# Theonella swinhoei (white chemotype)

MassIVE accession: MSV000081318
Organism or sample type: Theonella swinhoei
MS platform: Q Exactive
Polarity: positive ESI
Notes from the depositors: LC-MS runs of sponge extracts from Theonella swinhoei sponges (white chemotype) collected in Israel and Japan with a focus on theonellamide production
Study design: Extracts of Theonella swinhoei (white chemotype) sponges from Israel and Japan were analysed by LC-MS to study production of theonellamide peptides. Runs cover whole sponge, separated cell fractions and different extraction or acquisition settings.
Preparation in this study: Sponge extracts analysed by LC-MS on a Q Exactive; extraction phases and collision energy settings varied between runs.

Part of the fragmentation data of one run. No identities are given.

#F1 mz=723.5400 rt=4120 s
(233.174,100)
(721.471,52)
(367.269,28)
(227.200,26)
(309.227,21)
(495.267,21)
(247.206,19)
(251.186,19)
(291.217,17)
(199.169,17)
(551.329,17)
(679.458,16)
(563.376,14)
(255.231,14)
(215.164,13)
(291.228,13)
(447.291,12)
(234.178,12)
(496.267,12)
(425.309,11)
(505.333,10)
(389.249,10)
(621.416,9)
(552.329,9)
(299.061,8)
(231.158,8)
(534.969,8)
(223.063,7)

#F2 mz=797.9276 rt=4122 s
(167.034,100)
(227.200,98)
(175.133,90)
(233.174,49)
(228.204,18)
(225.043,17)
(795.542,16)
(299.061,16)
(223.063,15)
(679.461,14)
(359.028,13)
(737.503,12)
(239.095,12)
(291.216,12)
(355.070,11)
(176.136,11)
(563.377,11)
(285.009,10)
(621.417,10)
(505.332,9)
(168.037,9)
(367.268,8)
(523.472,8)
(447.291,8)
(309.227,7)
(389.251,7)
(199.169,7)
(418.994,7)

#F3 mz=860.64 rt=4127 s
(175.133,100)
(157.122,52)
(233.175,35)
(299.061,32)
(285.009,25)
(359.028,24)
(149.023,20)
(355.070,19)
(225.042,17)
(167.055,16)
(159.138,12)
(239.095,10)
(176.136,10)
(133.086,10)
(418.996,8)
(300.062,8)
(853.581,7)
(130.159,7)
(223.063,7)
(360.027,7)
(344.975,7)
(291.217,7)
(356.071,6)
(173.118,6)
(367.270,6)
(737.499,6)
(158.126,6)
(309.227,6)

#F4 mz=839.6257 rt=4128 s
(117.091,100)
(175.133,59)
(157.122,30)
(227.201,23)
(233.174,16)
(149.023,11)
(795.540,8)
(621.418,8)
(118.095,8)
(159.138,7)
(679.459,7)
(737.500,7)
(563.373,6)
(116.079,6)
(176.136,6)
(505.331,5)

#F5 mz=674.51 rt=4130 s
(227.200,100)
(233.174,28)
(228.204,21)
(299.061,11)
(357.067,8)
(355.069,7)
(284.295,6)
(291.217,5)
(283.262,5)
(285.009,5)
(356.069,5)
(452.722,5)
(359.027,5)
(301.059,5)
(425.734,5)
(361.026,5)
(418.994,5)
(300.062,5)
(225.042,4)
(367.268,4)

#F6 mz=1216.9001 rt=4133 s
(299.061,100)
(285.009,73)
(359.028,72)
(225.043,67)
(239.095,66)
(175.133,50)
(355.069,50)
(167.055,41)
(300.061,27)
(344.976,24)
(360.029,23)
(233.174,23)
(356.070,18)
(418.994,17)
(286.009,16)
(221.084,16)
(227.021,15)
(361.026,14)
(226.043,14)
(240.096,13)
(268.977,13)
(223.062,12)
(301.060,12)
(283.029,11)
(281.050,11)
(419.995,10)
(342.997,10)
(534.972,10)

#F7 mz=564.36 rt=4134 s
(413.266,100)
(481.817,84)
(425.827,75)
(407.816,49)
(177.112,41)
(414.269,34)
(301.140,22)
(172.094,19)
(443.838,18)
(299.062,16)
(175.133,12)
(282.278,12)
(463.806,11)
(423.835,11)
(479.823,11)
(310.310,10)
(389.806,8)
(359.028,8)
(415.272,7)
(355.070,7)
(426.798,6)
(405.823,6)
(173.079,6)
(223.063,6)
(157.122,6)
(175.097,5)
(225.043,5)
(233.175,5)

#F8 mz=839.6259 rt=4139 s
(117.091,100)
(175.133,71)
(157.122,35)
(233.174,25)
(227.200,18)
(159.138,9)
(149.023,7)
(176.136,7)
(679.457,6)
(116.079,6)
(737.502,6)
(118.094,5)
(563.380,5)
(621.418,5)
(291.216,4)
(251.185,4)
(367.268,4)
(173.117,4)

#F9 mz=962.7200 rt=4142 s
(299.061,100)
(359.028,89)
(355.070,33)
(285.009,32)
(961.166,24)
(344.976,23)
(360.029,22)
(300.062,19)
(960.664,18)
(415.036,12)
(418.995,8)
(281.050,8)
(356.071,7)
(342.996,6)
(341.015,6)
(361.026,5)
(345.975,4)
(291.218,4)
(268.977,4)
(286.009,4)
(283.030,4)

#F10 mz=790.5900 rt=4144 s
(233.174,100)
(299.061,29)
(359.029,28)
(355.070,28)
(291.215,27)
(227.200,20)
(367.269,16)
(309.226,14)
(251.185,13)
(344.975,13)
(234.178,13)
(563.376,13)
(418.994,11)
(447.291,11)
(679.458,11)
(285.009,11)
(223.063,10)
(621.419,10)
(753.475,10)
(505.334,10)
(225.043,9)
(415.035,6)
(361.025,6)
(425.310,6)
(389.250,6)
(300.063,6)
(460.951,6)
(475.004,6)

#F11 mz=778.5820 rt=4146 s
(175.133,100)
(233.174,49)
(227.200,27)
(255.232,23)
(299.061,21)
(355.069,16)
(285.009,15)
(359.028,14)
(291.216,13)
(737.502,11)
(176.136,10)
(356.069,9)
(679.460,9)
(357.068,8)
(360.029,8)
(300.061,8)
(225.043,8)
(309.227,8)
(367.268,8)
(234.178,7)
(621.419,7)
(361.026,7)
(167.034,7)
(425.310,7)
(447.291,7)
(223.064,6)
(563.376,6)
(505.335,6)

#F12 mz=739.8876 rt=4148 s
(299.061,100)
(359.028,48)
(175.133,33)
(167.055,28)
(344.976,26)
(737.502,26)
(239.095,21)
(300.062,19)
(225.043,18)
(233.175,16)
(285.010,14)
(157.122,12)
(360.029,12)
(227.200,10)
(355.070,9)
(415.035,7)
(171.138,6)
(345.976,6)
(342.997,5)
(281.050,5)
(283.030,5)

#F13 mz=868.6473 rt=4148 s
(175.133,100)
(157.122,50)
(233.174,37)
(149.023,35)
(176.136,12)
(159.138,11)
(505.333,10)
(299.061,9)
(563.376,8)
(679.456,8)
(447.290,8)
(737.501,7)
(227.200,7)
(621.419,7)
(309.226,7)
(853.587,7)
(795.540,7)
(167.034,5)
(367.268,5)
(215.165,4)
(255.231,4)

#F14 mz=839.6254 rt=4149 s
(117.091,100)
(175.133,59)
(157.122,34)
(233.174,22)
(227.200,13)
(118.095,8)
(176.136,6)
(149.023,6)
(159.138,5)
(291.216,5)
(116.079,5)
(251.185,4)

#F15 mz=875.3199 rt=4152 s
(233.174,100)
(873.601,52)
(299.061,31)
(291.216,27)
(359.028,23)
(355.069,22)
(367.269,17)
(285.009,15)
(737.500,15)
(225.043,14)
(309.226,14)
(853.579,13)
(425.309,12)
(418.996,12)
(251.185,12)
(234.178,12)
(349.257,12)
(239.095,12)
(679.460,11)
(563.377,11)
(344.978,11)
(215.163,11)
(795.541,10)
(621.419,9)
(223.063,9)
(447.292,8)
(505.332,7)
(231.159,7)

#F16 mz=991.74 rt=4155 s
(291.216,100)
(299.062,59)
(990.186,56)
(367.269,53)
(359.028,40)
(309.227,40)
(425.310,39)
(349.258,38)
(989.680,33)
(355.069,32)
(407.300,28)
(418.993,26)
(969.671,22)
(344.976,22)
(911.631,22)
(534.970,21)
(285.009,20)
(415.038,19)
(483.354,19)
(853.582,18)
(292.219,17)
(795.542,16)
(460.951,15)
(300.062,14)
(737.503,14)
(621.417,14)
(679.460,13)
(419.995,13)

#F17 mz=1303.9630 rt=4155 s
(299.061,100)
(359.028,65)
(225.043,65)
(285.009,58)
(239.095,53)
(355.070,39)
(300.062,28)
(418.995,26)
(344.975,24)
(360.028,20)
(221.084,16)
(301.060,16)
(227.022,16)
(356.070,14)
(361.027,14)
(286.009,13)
(268.977,12)
(226.043,12)
(283.029,11)
(240.096,11)
(223.063,11)
(281.051,10)
(415.036,10)
(287.007,10)
(419.995,9)
(534.972,8)
(266.999,7)
(357.068,7)

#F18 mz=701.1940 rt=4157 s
(699.476,100)
(175.133,72)
(355.070,60)
(299.061,57)
(285.010,46)
(227.201,44)
(359.028,42)
(157.122,31)
(233.174,31)
(418.994,19)
(356.070,19)
(225.043,18)
(300.062,17)
(223.064,16)
(360.030,13)
(357.069,12)
(286.010,11)
(447.294,11)
(679.462,11)
(167.056,10)
(149.044,9)
(621.419,9)
(419.995,9)
(149.023,8)
(505.334,8)
(287.007,8)
(415.036,8)
(176.136,8)

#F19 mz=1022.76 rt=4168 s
(299.061,100)
(359.028,89)
(355.070,64)
(285.009,50)
(418.994,38)
(344.975,31)
(300.062,20)
(356.069,20)
(291.214,18)
(360.028,18)
(415.035,18)
(400.986,14)
(460.951,13)
(534.970,12)
(341.017,11)
(668.955,11)
(286.009,11)
(301.059,11)
(361.025,11)
(475.005,11)
(281.050,11)
(419.994,10)
(1020.205,9)
(283.030,9)
(357.066,8)
(429.089,8)
(349.256,5)
(670.952,5)

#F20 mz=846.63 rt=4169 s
(355.069,100)
(299.061,87)
(359.028,85)
(233.175,85)
(844.581,66)
(285.009,61)
(845.080,55)
(291.217,21)
(239.095,19)
(418.995,17)
(356.072,17)
(344.975,17)
(367.269,16)
(360.030,15)
(429.090,14)
(300.061,14)
(415.036,12)
(475.004,12)
(460.950,11)
(341.017,11)
(361.028,11)
(251.185,10)
(268.978,10)
(425.310,10)
(534.971,9)
(309.227,9)
(400.985,9)
(349.257,9)

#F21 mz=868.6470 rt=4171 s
(175.133,100)
(157.122,56)
(233.175,33)
(149.023,32)
(299.061,16)
(159.138,10)
(227.201,10)
(167.033,9)
(176.136,8)
(225.042,8)
(173.118,8)
(355.069,8)
(255.232,5)
(285.008,5)
(251.185,5)
(215.164,5)
(359.027,5)
(418.996,4)
(309.227,4)

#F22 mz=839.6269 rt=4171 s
(117.091,100)
(175.133,64)
(157.122,32)
(233.174,26)
(227.201,15)
(116.079,7)
(159.138,7)
(118.095,6)
(176.136,6)
(679.457,6)
(251.185,5)
(621.416,5)
(149.023,5)
(367.268,5)
(447.291,5)
(505.334,5)
(737.497,4)
(795.546,4)
(291.216,4)

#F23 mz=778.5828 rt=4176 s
(175.133,100)
(233.174,54)
(299.061,36)
(355.069,30)
(359.028,29)
(227.200,26)
(285.009,24)
(255.231,21)
(356.070,16)
(291.215,14)
(360.028,14)
(357.067,13)
(300.061,13)
(225.042,13)
(418.993,12)
(737.501,12)
(167.055,12)
(679.458,11)
(505.334,11)
(621.417,11)
(223.063,11)
(563.375,11)
(301.059,11)
(361.025,10)
(176.136,10)
(534.971,10)
(344.974,10)
(460.950,10)

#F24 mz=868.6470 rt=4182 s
(175.133,100)
(157.122,53)
(233.174,34)
(149.023,22)
(621.417,14)
(737.501,13)
(159.138,13)
(447.291,13)
(679.460,12)
(795.543,12)
(505.335,12)
(563.379,11)
(176.136,10)
(853.587,10)
(291.216,10)
(299.061,9)
(389.250,9)
(309.227,8)
(251.185,7)
(285.009,7)
(367.269,7)
(227.201,7)
(173.117,6)
(255.232,5)
(234.178,5)
(158.126,5)
(167.034,5)
(359.029,5)

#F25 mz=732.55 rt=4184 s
(233.175,100)
(299.062,26)
(355.069,23)
(359.026,22)
(418.993,19)
(225.042,16)
(285.009,16)
(291.217,15)
(367.268,14)
(349.256,13)
(357.065,13)
(356.070,8)
(239.094,7)
(475.003,7)
(460.952,7)
(344.976,7)
(415.035,7)
(425.307,6)
(309.224,6)
(234.179,6)
(251.185,6)
(420.992,6)
(361.026,6)
(215.163,5)
(231.159,5)
(534.966,5)
(417.031,5)
(300.062,5)

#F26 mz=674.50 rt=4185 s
(227.200,100)
(233.175,26)
(228.204,24)
(299.061,10)
(291.216,7)
(355.070,6)
(359.027,5)
(225.043,5)
(356.070,4)
(357.067,4)
(300.060,4)
(301.060,4)

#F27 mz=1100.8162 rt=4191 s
(175.133,100)
(299.061,57)
(157.122,46)
(359.028,43)
(355.069,36)
(285.010,32)
(233.174,32)
(225.042,31)
(418.994,24)
(344.976,18)
(167.055,17)
(360.028,16)
(239.095,14)
(853.586,14)
(300.061,13)
(159.138,12)
(969.672,12)
(176.136,12)
(1027.719,7)
(221.084,7)
(911.624,7)
(415.034,6)
(301.059,6)
(291.215,6)
(356.071,6)
(281.049,6)
(795.541,6)
(361.025,5)

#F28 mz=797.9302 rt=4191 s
(175.133,100)
(227.200,88)
(795.543,80)
(233.174,50)
(167.034,40)
(228.204,19)
(264.065,13)
(291.216,12)
(176.136,10)
(563.379,10)
(679.461,10)
(304.096,10)
(447.293,9)
(362.138,9)
(534.971,9)
(299.062,9)
(737.505,8)
(367.267,8)
(505.337,8)
(621.418,8)
(420.179,8)
(495.264,7)
(234.179,7)
(389.251,7)
(478.221,6)
(251.185,6)
(174.072,6)
(177.112,6)

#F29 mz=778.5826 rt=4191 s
(175.133,100)
(233.174,53)
(299.061,47)
(359.028,38)
(355.069,37)
(285.009,31)
(227.200,25)
(255.232,20)
(356.070,19)
(300.062,18)
(225.042,18)
(360.029,16)
(357.067,15)
(223.063,15)
(418.994,15)
(534.971,14)
(167.055,14)
(361.026,13)
(460.951,13)
(301.058,12)
(344.975,12)
(415.037,12)
(291.215,11)
(286.010,10)
(287.007,9)
(535.972,9)
(495.266,9)
(176.136,8)

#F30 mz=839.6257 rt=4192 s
(117.091,100)
(175.133,68)
(157.122,36)
(233.174,22)
(227.200,12)
(118.095,10)
(176.136,7)
(159.138,7)
(737.498,5)
(116.079,5)
(795.538,5)
(291.216,5)
(251.185,4)
(149.023,4)

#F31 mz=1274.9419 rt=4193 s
(299.061,100)
(359.028,88)
(285.009,73)
(225.043,53)
(239.095,51)
(355.070,49)
(344.975,26)
(418.994,24)
(360.028,24)
(300.062,23)
(175.133,22)
(268.977,19)
(286.010,17)
(221.084,15)
(356.070,15)
(227.021,12)
(342.995,12)
(281.050,11)
(361.026,11)
(233.174,11)
(283.029,10)
(301.060,10)
(223.063,10)
(534.970,10)
(341.017,9)
(226.043,9)
(415.039,9)
(287.008,8)

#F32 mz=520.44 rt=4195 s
(299.061,100)
(300.062,32)
(344.976,22)
(149.045,20)
(225.043,17)
(301.059,17)
(359.028,15)
(223.063,13)
(167.055,13)
(177.112,11)
(281.050,11)
(345.977,8)
(239.095,8)
(355.069,6)
(346.974,6)
(283.028,5)
(415.035,5)

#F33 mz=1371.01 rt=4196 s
(418.994,100)
(415.036,87)
(429.088,66)
(419.995,43)
(416.037,35)
(430.088,31)
(420.993,29)
(417.035,27)
(534.970,24)
(431.087,22)
(475.004,22)
(460.951,21)
(447.346,19)
(400.983,17)
(419.315,13)
(489.059,13)
(535.971,12)
(461.950,12)
(536.968,10)
(478.961,10)
(476.003,9)
(594.935,8)
(418.034,8)
(421.995,8)
(575.038,8)
(501.018,8)
(375.078,8)
(608.983,8)

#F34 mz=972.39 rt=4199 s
(970.673,100)
(969.668,73)
(359.028,51)
(299.061,49)
(285.009,45)
(355.070,38)
(233.174,27)
(225.043,23)
(360.028,16)
(418.994,15)
(239.095,15)
(356.071,14)
(344.975,13)
(300.062,13)
(361.026,13)
(286.009,13)
(357.067,10)
(301.060,10)
(287.008,9)
(223.064,9)
(415.037,8)
(268.977,8)
(420.993,7)
(291.216,6)
(281.050,6)
(534.968,6)
(460.951,6)
(221.084,6)

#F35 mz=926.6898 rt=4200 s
(175.133,100)
(299.062,53)
(157.122,47)
(359.029,42)
(285.009,37)
(233.174,28)
(355.070,28)
(225.042,25)
(149.045,21)
(360.027,18)
(167.055,17)
(344.975,17)
(239.094,17)
(301.059,15)
(356.072,13)
(223.063,13)
(300.062,13)
(159.138,8)
(357.065,8)
(176.137,7)
(361.027,7)
(419.996,7)
(286.010,7)
(268.978,7)
(291.216,7)
(534.972,6)
(621.417,6)
(418.993,6)

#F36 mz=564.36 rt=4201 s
(481.816,100)
(425.827,91)
(407.816,71)
(177.112,46)
(413.266,27)
(443.837,23)
(423.832,17)
(463.804,15)
(299.061,15)
(479.822,14)
(414.270,12)
(389.803,11)
(359.027,11)
(482.819,8)
(405.821,7)
(223.063,7)
(173.079,7)
(175.133,7)
(221.138,6)
(355.069,6)
(310.309,6)
(403.785,6)
(301.140,6)
(175.096,6)
(441.842,5)

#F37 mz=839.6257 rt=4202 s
(117.091,100)
(175.133,59)
(157.122,35)
(227.201,19)
(233.175,19)
(679.459,8)
(621.417,7)
(505.335,7)
(737.500,7)
(118.095,5)
(159.138,4)
(176.136,4)
(149.023,4)
(795.538,4)

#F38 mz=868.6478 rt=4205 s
(175.133,100)
(157.122,46)
(233.175,32)
(149.023,29)
(679.460,12)
(563.378,11)
(159.138,11)
(299.062,6)
(367.268,6)
(853.589,6)
(309.227,6)
(505.331,5)
(737.500,5)
(359.026,5)
(176.136,5)
(389.250,5)
(795.541,5)
(167.056,4)
(285.007,4)
(419.992,4)

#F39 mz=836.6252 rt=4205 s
(175.133,100)
(233.175,53)
(299.061,35)
(355.070,29)
(359.028,29)
(285.009,27)
(225.043,16)
(418.994,15)
(356.071,14)
(300.062,14)
(357.067,14)
(360.028,13)
(795.547,12)
(361.025,11)
(291.217,11)
(534.968,10)
(344.976,10)
(286.010,10)
(239.094,10)
(301.059,10)
(227.200,9)
(309.226,9)
(223.063,9)
(287.005,9)
(621.419,8)
(737.503,8)
(460.949,8)
(415.038,8)

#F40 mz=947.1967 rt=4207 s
(175.133,100)
(157.122,53)
(299.061,53)
(233.174,43)
(359.028,38)
(225.043,31)
(167.055,30)
(285.009,29)
(239.095,21)
(418.996,20)
(355.070,19)
(344.975,17)
(149.045,14)
(223.063,13)
(159.138,13)
(300.062,12)
(176.136,10)
(534.969,10)
(360.029,8)
(133.086,8)
(419.993,7)
(158.126,7)
(291.216,7)
(227.022,7)
(460.951,6)
(173.117,6)
(268.978,6)
(361.025,6)

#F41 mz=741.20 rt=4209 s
(299.061,100)
(359.028,53)
(285.009,27)
(355.070,26)
(344.976,25)
(300.062,23)
(239.095,17)
(225.043,16)
(360.028,14)
(281.051,12)
(301.059,11)
(415.036,10)
(233.175,8)
(361.026,7)
(221.084,6)
(345.976,6)
(268.979,4)

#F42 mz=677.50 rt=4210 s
(233.174,100)
(291.233,100)
(247.206,56)
(309.226,23)
(251.185,19)
(367.268,18)
(203.093,18)
(299.061,17)
(292.235,16)
(359.025,15)
(234.178,11)
(248.208,10)
(227.200,9)
(283.262,9)
(225.044,9)
(255.232,9)
(355.070,8)
(232.114,8)
(264.063,8)
(215.164,7)
(362.138,7)
(261.133,7)
(233.153,7)
(425.313,7)
(460.949,7)
(304.099,6)
(209.117,6)
(273.220,6)

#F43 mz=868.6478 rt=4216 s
(175.133,100)
(157.122,51)
(149.023,34)
(233.175,34)
(795.540,22)
(621.418,21)
(737.498,19)
(505.334,19)
(679.464,17)
(563.375,17)
(447.291,16)
(389.249,13)
(176.136,13)
(159.138,12)
(227.200,9)
(853.586,9)
(251.186,7)
(309.227,7)
(299.061,7)
(291.216,7)
(173.117,7)
(255.232,7)

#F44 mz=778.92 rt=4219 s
(175.133,100)
(233.175,53)
(299.061,33)
(359.028,27)
(227.200,26)
(355.069,24)
(285.009,21)
(255.232,20)
(737.502,18)
(679.460,17)
(621.418,16)
(505.334,15)
(563.377,15)
(447.292,15)
(357.068,14)
(356.070,13)
(360.028,12)
(300.062,12)
(361.026,12)
(291.216,12)
(225.043,11)
(167.055,10)
(534.970,10)
(418.995,10)
(176.136,9)
(223.063,9)
(344.975,9)
(286.009,9)

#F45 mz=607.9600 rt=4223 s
(355.069,100)
(285.009,93)
(359.028,53)
(175.133,44)
(299.061,35)
(177.112,26)
(356.070,22)
(233.174,19)
(223.063,16)
(225.043,14)
(268.978,14)
(239.095,13)
(447.293,13)
(286.009,13)
(389.250,13)
(360.028,12)
(505.334,12)
(426.798,11)
(563.376,8)
(605.388,8)
(606.387,6)
(418.994,6)
(367.268,6)
(344.976,5)
(303.020,5)
(227.200,4)
(300.062,4)
(176.136,4)

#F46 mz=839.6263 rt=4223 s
(117.091,100)
(175.133,66)
(157.122,34)
(233.174,21)
(227.200,12)
(159.138,8)
(118.095,7)
(176.136,7)
(737.500,6)
(116.079,6)
(795.541,5)
(563.377,5)
(299.062,5)
(367.269,5)
(149.023,5)
(158.126,5)
(447.295,4)

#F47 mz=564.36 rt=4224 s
(481.816,100)
(425.827,100)
(407.817,68)
(177.112,53)
(413.266,30)
(443.838,27)
(175.133,17)
(423.832,15)
(463.804,13)
(479.822,13)
(359.029,12)
(414.267,11)
(299.062,11)
(389.804,9)
(482.818,9)
(157.122,8)
(403.784,8)
(175.096,8)
(405.825,7)
(282.278,7)
(233.175,7)
(301.139,6)
(310.309,6)
(178.115,6)
(221.138,5)
(355.070,5)
(172.094,5)
(173.078,5)

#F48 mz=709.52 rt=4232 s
(175.133,100)
(227.200,62)
(233.174,50)
(157.122,45)
(707.484,16)
(149.023,13)
(159.138,13)
(228.204,12)
(176.136,12)
(291.216,10)
(174.072,8)
(359.027,7)
(367.267,7)
(309.227,7)
(251.185,7)
(173.118,6)
(496.272,6)
(299.062,6)
(234.177,5)
(223.064,5)
(158.126,5)
(225.042,5)
(177.112,5)
(255.231,5)
(447.290,5)
(203.092,4)
(277.216,4)
(199.169,4)

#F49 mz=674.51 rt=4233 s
(227.200,100)
(233.175,27)
(228.204,20)
(299.064,11)
(357.067,10)
(356.070,9)
(301.059,9)
(355.069,8)
(300.063,8)
(285.009,7)
(358.068,7)
(287.007,6)
(286.010,6)
(225.042,6)

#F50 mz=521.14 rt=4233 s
(299.061,100)
(300.062,35)
(301.059,25)
(344.976,23)
(149.045,23)
(225.043,17)
(167.055,15)
(223.063,13)
(281.050,10)
(359.028,9)
(345.976,9)
(239.095,7)
(346.974,7)
(283.027,5)
(302.060,5)
(415.036,4)
(282.051,4)

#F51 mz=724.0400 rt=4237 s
(233.174,100)
(447.292,37)
(299.062,32)
(505.335,30)
(679.460,30)
(621.416,29)
(563.376,28)
(389.251,24)
(367.268,22)
(309.227,19)
(291.217,19)
(247.205,17)
(251.185,17)
(359.027,16)
(227.200,16)
(234.178,14)
(199.169,14)
(495.266,14)
(223.063,14)
(239.094,12)
(425.309,11)
(349.257,11)
(721.479,11)
(225.043,11)
(215.164,9)
(313.198,9)
(407.299,8)
(331.207,8)
